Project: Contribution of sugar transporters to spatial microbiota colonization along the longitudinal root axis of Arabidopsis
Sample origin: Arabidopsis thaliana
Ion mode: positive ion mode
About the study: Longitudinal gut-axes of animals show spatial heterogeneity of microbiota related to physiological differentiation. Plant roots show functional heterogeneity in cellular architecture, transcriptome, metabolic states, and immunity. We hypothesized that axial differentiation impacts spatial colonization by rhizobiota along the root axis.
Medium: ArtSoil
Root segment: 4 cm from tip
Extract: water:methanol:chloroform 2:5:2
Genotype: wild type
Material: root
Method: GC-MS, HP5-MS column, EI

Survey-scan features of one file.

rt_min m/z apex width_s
21.51 116.030 2.8e3 2
21.51 259.114 2.4e3 2
21.51 433.205 1.2e4 2
21.51 318.148 6.3e3 2
21.51 289.127 5.6e3 2
21.51 230.113 4.4e3 2
21.51 233.101 3.7e3 3
21.51 192.991 3.0e3 2
21.52 593.259 6.1e3 2
21.52 343.156 3.4e3 2
21.52 569.259 3.4e3 2
21.52 683.309 3.1e3 2
21.52 293.138 2.5e3 1
21.55 327.025 6.4e3 1
21.57 191.088 2.9e3 3
21.60 267.005 4.5e3 4
21.60 343.029 2.6e3 4
21.60 133.013 5.4e3 2
21.61 327.026 6.5e3 5
21.63 343.034 2.5e3 2
21.64 192.994 3.2e3 7
21.68 255.016 2.5e3 6
21.68 205.100 2.6e3 2
21.68 217.087 1.0e4 9
21.69 217.090 1.1e4 2
21.69 361.165 3.8e3 2
21.71 503.103 2.6e3 31
21.73 295.103 3.3e3 2
21.73 343.029 3.0e3 7
21.73 369.118 2.6e3 2
21.73 221.083 8.6e3 4
21.73 295.099 3.6e3 3
21.74 225.041 2.5e3 19
21.75 328.025 2.5e3 5
21.77 129.070 2.4e3 3
21.82 331.061 4.3e3 41
21.82 327.023 7.6e3 13
21.84 89.040 3.7e3 2
21.84 129.070 2.0e4 2
21.84 129.036 1.4e4 2
21.84 309.131 1.3e4 1
21.84 103.055 1.3e4 2
21.84 331.153 9.8e3 2
21.84 133.014 9.8e3 9
21.84 131.042 9.5e3 2
21.84 293.134 8.6e3 2
21.84 189.074 8.6e3 2
21.84 117.037 8.5e3 2
21.84 234.104 6.9e3 2
21.84 133.047 6.3e3 3
21.84 245.109 6.2e3 1
21.84 229.105 5.6e3 2
21.84 294.116 5.3e3 1
21.84 231.091 4.3e3 1
21.84 333.164 4.3e3 2
21.84 192.087 4.2e3 1
21.84 203.086 4.2e3 2
21.84 162.066 3.7e3 2
21.84 81.033 3.6e3 2
21.84 257.099 3.4e3 1
21.84 364.161 3.3e3 2
21.84 233.096 3.2e3 1
21.84 241.104 3.0e3 2
21.84 252.114 2.8e3 2
21.84 161.059 2.5e3 1
21.84 183.048 2.5e3 2
21.84 345.133 2.4e3 2
21.84 319.153 9.7e3 2
21.84 232.093 7.9e3 2
21.84 236.119 6.6e3 2
21.84 235.111 6.5e3 1
21.84 157.066 5.2e3 2
21.84 143.054 4.7e3 2
21.84 155.051 3.9e3 1
21.84 155.082 3.2e3 1
21.84 327.151 3.1e3 2
21.84 115.053 2.7e3 2
21.84 118.998 2.6e3 14
21.85 328.031 2.7e3 7
21.85 343.030 3.0e3 5
21.85 225.043 2.5e3 3
21.85 227.176 8.1e3 2
21.86 407.275 5.0e3 2
21.86 517.383 2.6e3 2
21.87 192.992 3.4e3 8
21.88 305.139 7.6e3 2
21.88 523.252 4.1e3 2
21.88 293.138 3.4e3 2
21.88 231.110 3.0e3 2
21.88 539.248 2.6e3 2
21.88 433.204 1.1e4 2
21.88 230.113 9.3e3 2
21.88 318.145 5.2e3 2
21.88 265.105 4.7e3 2
21.88 306.141 3.5e3 2
21.88 143.053 3.1e3 3
21.88 117.034 3.0e3 3
21.88 207.156 2.8e3 21
21.89 133.044 4.4e3 2
21.89 343.149 2.9e3 4
21.91 255.013 2.4e3 2
21.92 328.025 2.6e3 1
21.93 328.030 2.7e3 3
21.97 343.031 3.4e3 7
21.98 218.096 2.7e3 2
22.00 327.024 7.5e3 8
22.00 255.016 3.1e3 16
22.00 403.039 2.4e3 4
22.01 329.030 2.7e3 12
22.03 133.016 6.8e3 7
22.04 225.041 4.0e3 55
22.04 192.997 3.9e3 3
22.04 354.164 3.9e3 2
22.04 205.049 3.0e3 1
22.04 266.020 2.5e3 23
22.04 369.119 1.1e4 2
22.04 343.021 7.8e3 3
22.04 324.987 7.3e3 7
22.04 295.101 1.7e4 2
22.04 267.002 1.3e4 4
22.04 415.035 1.1e4 3
22.04 326.967 9.6e3 2
22.04 400.986 8.7e3 2
22.04 265.019 7.0e3 12
22.04 248.989 4.3e3 1
22.04 399.005 3.9e3 3
22.04 279.071 3.6e3 2
22.04 577.121 3.6e3 2
22.04 299.067 3.4e3 7
22.04 339.039 3.1e3 3
22.04 489.056 2.6e3 3
22.05 327.026 9.3e3 2
22.05 207.157 3.6e3 32
22.05 475.004 3.2e3 2
22.05 460.955 2.9e3 2
22.07 118.998 3.4e3 11
22.07 89.041 2.7e3 3
22.07 130.070 2.6e3 1
22.07 133.047 6.2e3 6
22.07 229.107 6.1e3 2
22.07 155.083 5.2e3 2
22.07 245.109 4.8e3 2
22.07 450.209 4.4e3 3
22.07 255.017 3.3e3 3
22.07 69.030 2.8e3 2
22.07 232.094 2.8e3 3
22.07 227.125 2.6e3 1
22.07 191.090 1.6e4 2
22.07 129.070 1.6e4 2
22.07 319.155 1.5e4 2
22.07 129.036 1.2e4 2
22.07 331.154 1.2e4 2
22.07 117.036 9.9e3 2
22.07 103.056 9.7e3 2
22.07 189.071 8.3e3 2
22.07 205.102 7.9e3 2
22.07 157.067 7.0e3 2
22.07 131.036 6.6e3 20
22.07 231.091 4.8e3 2
22.07 305.139 4.1e3 3
22.07 203.090 3.9e3 2
22.07 257.099 3.2e3 2
22.08 204.098 1.4e4 3
22.08 133.014 1.1e4 6
22.08 450.206 4.4e3 3
22.08 143.053 4.0e3 3
22.08 230.111 3.1e3 1
22.08 81.033 2.6e3 2
22.10 255.018 2.9e3 6
22.12 156.005 3.1e3 48
22.13 406.080 2.5e3 27
22.13 192.993 4.1e3 3
22.17 192.996 3.5e3 3
22.18 328.031 2.9e3 3
22.20 467.461 4.0e3 2
22.20 403.040 2.7e3 13
22.20 328.026 2.9e3 7
22.20 218.109 5.8e3 2
22.21 192.993 4.1e3 4
22.28 248.988 3.9e3 2
22.28 329.031 3.1e3 16
22.28 329.027 2.8e3 3
22.29 269.038 2.5e3 8
22.30 218.097 2.4e3 7
22.30 217.087 8.6e3 15
22.31 343.027 3.5e3 1
22.31 406.080 2.5e3 19
22.31 255.016 3.3e3 21
22.32 219.084 2.8e3 5
22.32 544.426 2.7e3 5
22.33 195.054 2.4e3 6
22.36 118.998 2.9e3 17
22.36 329.028 2.5e3 1
22.37 197.076 3.0e3 56
22.38 328.029 3.3e3 12
22.39 343.035 3.3e3 1
22.41 269.039 2.5e3 7
22.42 343.029 3.8e3 5
22.42 329.027 2.8e3 2
22.42 403.039 2.7e3 14
